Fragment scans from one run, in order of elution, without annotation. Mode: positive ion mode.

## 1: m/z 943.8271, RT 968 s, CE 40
Large (40-100%): 89.963	101.072	180.936	269.969	279.752	313.202	644.331

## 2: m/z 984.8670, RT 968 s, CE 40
Large (40-100%): 102.128 | Medium (10-40%): 85.102

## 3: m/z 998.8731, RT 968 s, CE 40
Large (40-100%): 88.113	116.107 | Medium (10-40%): 89.116 | Small (0-10%): 99.081

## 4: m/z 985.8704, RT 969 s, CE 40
Large (40-100%): 102.128 | Medium (10-40%): 85.102	103.131

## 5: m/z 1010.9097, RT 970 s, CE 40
Large (40-100%): 102.128 | Medium (10-40%): 85.102

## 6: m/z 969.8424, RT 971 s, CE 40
Large (40-100%): 67.055	74.097	81.071	88.113	95.086	188.069	232.761	296.879	547.913	750.358	798.283	845.653

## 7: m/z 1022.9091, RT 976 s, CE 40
Large (40-100%): 88.113

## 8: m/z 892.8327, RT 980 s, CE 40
Large (40-100%): 67.055	69.071	71.086	72.090	81.070	85.102	88.112	93.070	95.086	131.085	311.237	312.240	563.542	564.541

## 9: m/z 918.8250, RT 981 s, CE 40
Large (40-100%): 67.055	79.055	81.070	85.101	88.112	91.055	95.086	131.924	205.196	311.144	590.554	619.556	730.929	851.414

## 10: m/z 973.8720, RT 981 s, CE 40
Large (40-100%): 88.113 | Small (0-10%): 89.116

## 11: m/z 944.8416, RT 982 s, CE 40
Large (40-100%): 69.855	96.588	214.931	327.505	891.173 | Medium (10-40%): 192.243	217.420

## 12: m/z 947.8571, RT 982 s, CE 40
Large (40-100%): 88.113 | Small (0-10%): 89.116

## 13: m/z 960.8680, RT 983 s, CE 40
Large (40-100%): 102.128 | Medium (10-40%): 74.097	85.102

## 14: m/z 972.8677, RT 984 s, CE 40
Large (40-100%): 88.113

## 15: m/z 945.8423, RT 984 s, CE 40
Large (40-100%): 74.097	88.112	95.917	182.841	203.083	363.022	930.594

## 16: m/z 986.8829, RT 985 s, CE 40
Large (40-100%): 102.128 | Medium (10-40%): 85.102

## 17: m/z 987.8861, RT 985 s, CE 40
Large (40-100%): 102.128 | Medium (10-40%): 85.102	103.131

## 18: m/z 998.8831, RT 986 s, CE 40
Large (40-100%): 88.113

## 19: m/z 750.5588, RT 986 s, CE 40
Large (40-100%): 88.113

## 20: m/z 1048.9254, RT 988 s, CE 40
Large (40-100%): 88.113

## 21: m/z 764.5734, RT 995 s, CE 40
Large (40-100%): 102.128 | Small (0-10%): 60.082

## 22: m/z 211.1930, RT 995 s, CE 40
Large (40-100%): 88.113

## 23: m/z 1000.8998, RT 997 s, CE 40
Large (40-100%): 88.113

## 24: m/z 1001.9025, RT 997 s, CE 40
Large (40-100%): 88.113 | Small (0-10%): 89.116

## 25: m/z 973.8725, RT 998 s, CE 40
Large (40-100%): 88.113 | Medium (10-40%): 81.071	83.086	192.082	240.788	248.132

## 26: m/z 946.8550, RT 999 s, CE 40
Large (40-100%): 91.055	94.316	231.503	411.635	539.830

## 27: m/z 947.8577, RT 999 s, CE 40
Large (40-100%): 69.071	77.103	81.071	88.075	88.112	212.130	493.103	520.717	546.797	580.068

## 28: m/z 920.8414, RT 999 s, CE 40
Large (40-100%): 67.055	69.070	81.070	83.086	88.113	95.086	620.567	621.572 | Medium (10-40%): 87.868	93.049	97.102	212.007	375.100	593.542

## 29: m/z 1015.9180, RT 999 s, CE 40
Large (40-100%): 102.128 | Medium (10-40%): 85.102 | Small (0-10%): 103.131

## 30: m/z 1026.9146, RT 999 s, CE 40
Large (40-100%): 88.113

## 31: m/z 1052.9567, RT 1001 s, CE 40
Large (40-100%): 88.113 | Small (0-10%): 102.128

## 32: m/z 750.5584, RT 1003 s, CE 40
Large (40-100%): 88.113

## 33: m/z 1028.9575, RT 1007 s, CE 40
Large (40-100%): 102.128 | Medium (10-40%): 85.102 | Small (0-10%): 88.113

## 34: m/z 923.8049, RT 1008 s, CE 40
Large (40-100%): 923.798 | Medium (10-40%): 67.055	69.071	81.070	83.086	88.113 | Small (0-10%): 79.055	91.055	95.086	97.102	109.101	308.108	416.217	829.671

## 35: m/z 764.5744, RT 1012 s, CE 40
Large (40-100%): 102.128 | Small (0-10%): 60.082

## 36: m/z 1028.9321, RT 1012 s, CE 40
Large (40-100%): 88.113

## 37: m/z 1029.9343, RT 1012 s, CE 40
Large (40-100%): 88.113 | Small (0-10%): 89.116

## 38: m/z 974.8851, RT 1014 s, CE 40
Large (40-100%): 81.071	88.113	102.128	899.603 | Medium (10-40%): 102.062	118.999	141.031	199.120

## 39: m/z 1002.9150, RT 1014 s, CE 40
Large (40-100%): 88.113

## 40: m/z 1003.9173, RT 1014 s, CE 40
Large (40-100%): 88.113 | Small (0-10%): 89.116

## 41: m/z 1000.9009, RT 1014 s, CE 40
Large (40-100%): 88.112	102.128	447.360	914.978	933.003 | Medium (10-40%): 78.956	84.875	299.234	340.799	909.333

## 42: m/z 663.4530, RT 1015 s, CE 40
Large (40-100%): 57.071	327.077	383.140	439.203	495.264	551.327	607.391 | Medium (10-40%): 251.046	663.457 | Small (0-10%): 59.061	88.113	95.086	147.117	327.117

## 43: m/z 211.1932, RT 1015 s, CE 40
Large (40-100%): 88.113 | Small (0-10%): 151.112

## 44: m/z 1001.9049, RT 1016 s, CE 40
Large (40-100%): 82.022	88.112	95.086	190.966	247.824	381.773	531.857	627.446	797.635

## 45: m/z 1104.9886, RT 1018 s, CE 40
Large (40-100%): 88.113

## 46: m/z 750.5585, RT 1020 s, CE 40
Large (40-100%): 88.113

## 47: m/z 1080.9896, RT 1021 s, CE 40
Large (40-100%): 88.113 | Small (0-10%): 75.077	88.991	102.128	517.986	584.032	633.822	762.529

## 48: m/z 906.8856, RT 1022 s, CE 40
Large (40-100%): 67.055	69.071	81.070	88.113	100.077	102.128	102.135	577.098	605.545	607.559

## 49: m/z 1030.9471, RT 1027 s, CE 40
Large (40-100%): 88.113

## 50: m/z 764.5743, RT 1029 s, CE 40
Large (40-100%): 102.128 | Small (0-10%): 60.082

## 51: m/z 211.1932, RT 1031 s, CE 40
Large (40-100%): 88.113

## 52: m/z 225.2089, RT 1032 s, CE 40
Large (40-100%): 102.128 | Medium (10-40%): 88.113 | Small (0-10%): 60.082

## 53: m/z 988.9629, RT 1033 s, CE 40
Large (40-100%): 88.113 | Small (0-10%): 69.070	71.086	95.086	661.607

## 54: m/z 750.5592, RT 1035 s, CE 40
Large (40-100%): 88.113

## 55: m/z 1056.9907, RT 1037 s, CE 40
Large (40-100%): 74.097	88.113	102.128	184.073	254.861	366.257	656.960

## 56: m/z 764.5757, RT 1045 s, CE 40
Large (40-100%): 102.128 | Small (0-10%): 60.082

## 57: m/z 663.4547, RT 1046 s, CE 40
Large (40-100%): 57.071	327.077	383.140	439.202	495.265	551.328	607.391 | Medium (10-40%): 251.047	663.453 | Small (0-10%): 59.061	88.113	91.055	147.116	233.037

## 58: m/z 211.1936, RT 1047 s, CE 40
Large (40-100%): 88.113

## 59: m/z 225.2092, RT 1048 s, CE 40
Large (40-100%): 102.128 | Medium (10-40%): 88.113 | Small (0-10%): 60.082

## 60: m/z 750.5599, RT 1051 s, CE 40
Large (40-100%): 88.113

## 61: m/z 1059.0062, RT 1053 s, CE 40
Large (40-100%): 88.113	95.086	102.128	117.882	227.267	248.823

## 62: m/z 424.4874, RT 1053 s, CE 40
Large (40-100%): 424.486 | Small (0-10%): 51.932	57.071	60.081	71.086	85.102	88.113	89.060	102.128	135.939	228.269	239.149

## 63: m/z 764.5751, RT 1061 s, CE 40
Large (40-100%): 102.128 | Small (0-10%): 60.082

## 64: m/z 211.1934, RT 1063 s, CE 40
Large (40-100%): 88.113

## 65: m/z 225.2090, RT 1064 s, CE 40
Large (40-100%): 102.128 | Medium (10-40%): 88.113 | Small (0-10%): 60.082

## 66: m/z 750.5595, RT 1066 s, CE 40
Large (40-100%): 88.113

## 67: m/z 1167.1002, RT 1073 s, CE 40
Large (40-100%): 321.829	403.330	587.978	629.861	779.014	884.874	1013.345

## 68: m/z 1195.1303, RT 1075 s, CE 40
Large (40-100%): 88.113 | Small (0-10%): 106.106	118.949	138.846	219.173	282.911	747.039

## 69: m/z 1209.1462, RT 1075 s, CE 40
Large (40-100%): 102.128 | Medium (10-40%): 85.102 | Small (0-10%): 88.113	383.187

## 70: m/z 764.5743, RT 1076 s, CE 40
Large (40-100%): 102.128 | Small (0-10%): 60.082

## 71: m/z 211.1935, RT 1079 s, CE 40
Large (40-100%): 88.113

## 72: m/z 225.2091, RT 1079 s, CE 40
Large (40-100%): 102.128 | Medium (10-40%): 88.113 | Small (0-10%): 60.082

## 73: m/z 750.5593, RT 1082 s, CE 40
Large (40-100%): 88.113

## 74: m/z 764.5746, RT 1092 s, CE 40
Large (40-100%): 102.128 | Small (0-10%): 60.082

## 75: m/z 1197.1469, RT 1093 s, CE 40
Large (40-100%): 85.587	214.488	347.625	453.133

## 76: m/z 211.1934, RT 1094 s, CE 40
Large (40-100%): 88.113

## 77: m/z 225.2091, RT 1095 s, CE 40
Large (40-100%): 102.128 | Medium (10-40%): 88.113 | Small (0-10%): 60.082

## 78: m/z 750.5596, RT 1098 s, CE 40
Large (40-100%): 88.113

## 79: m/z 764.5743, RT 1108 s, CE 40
Large (40-100%): 102.128 | Small (0-10%): 60.082

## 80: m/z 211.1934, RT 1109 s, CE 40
Large (40-100%): 88.113

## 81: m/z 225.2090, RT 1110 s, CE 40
Large (40-100%): 102.128 | Medium (10-40%): 88.113 | Small (0-10%): 60.082

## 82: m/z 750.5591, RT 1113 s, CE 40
Large (40-100%): 88.113

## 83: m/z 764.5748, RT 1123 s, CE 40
Large (40-100%): 102.128 | Small (0-10%): 60.082

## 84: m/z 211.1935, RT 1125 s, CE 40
Large (40-100%): 88.113

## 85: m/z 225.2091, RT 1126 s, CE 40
Large (40-100%): 102.128 | Medium (10-40%): 88.113 | Small (0-10%): 60.082

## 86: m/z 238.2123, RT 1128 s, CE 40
Large (40-100%): 88.113 | Small (0-10%): 149.060	220.134

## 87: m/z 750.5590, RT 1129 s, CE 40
Large (40-100%): 88.113

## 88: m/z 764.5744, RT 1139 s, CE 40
Large (40-100%): 102.128 | Small (0-10%): 60.082

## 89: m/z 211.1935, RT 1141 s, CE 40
Large (40-100%): 88.113 | Small (0-10%): 58.004	151.111

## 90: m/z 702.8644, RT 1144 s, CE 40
Large (40-100%): 90.977	158.964	226.951 | Medium (10-40%): 362.925	430.914 | Small (0-10%): 68.013	294.938	583.725

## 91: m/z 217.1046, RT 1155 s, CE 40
Large (40-100%): 80.948	217.104 | Medium (10-40%): 90.977 | Small (0-10%): 111.044	159.006

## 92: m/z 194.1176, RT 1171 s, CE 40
Large (40-100%): 135.044	194.117 | Medium (10-40%): 58.066	107.049 | Small (0-10%): 68.879	148.112	149.060	152.071	176.107

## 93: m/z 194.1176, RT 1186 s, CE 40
Large (40-100%): 135.044	194.117 | Medium (10-40%): 58.066	107.049 | Small (0-10%): 69.944	133.065	148.111	149.060

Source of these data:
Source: Mus musculus
MS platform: Thermo Q Exactive Plus Orbitrap
Method: positive ion mode, reversed phase C18
Material: heart
Treatment: transverse aortic constriction
Time: 3 days post-surgery
Genotype: Fgf21 floxed control (wild type)
Sample: timepoint: 3 Days
Dataset: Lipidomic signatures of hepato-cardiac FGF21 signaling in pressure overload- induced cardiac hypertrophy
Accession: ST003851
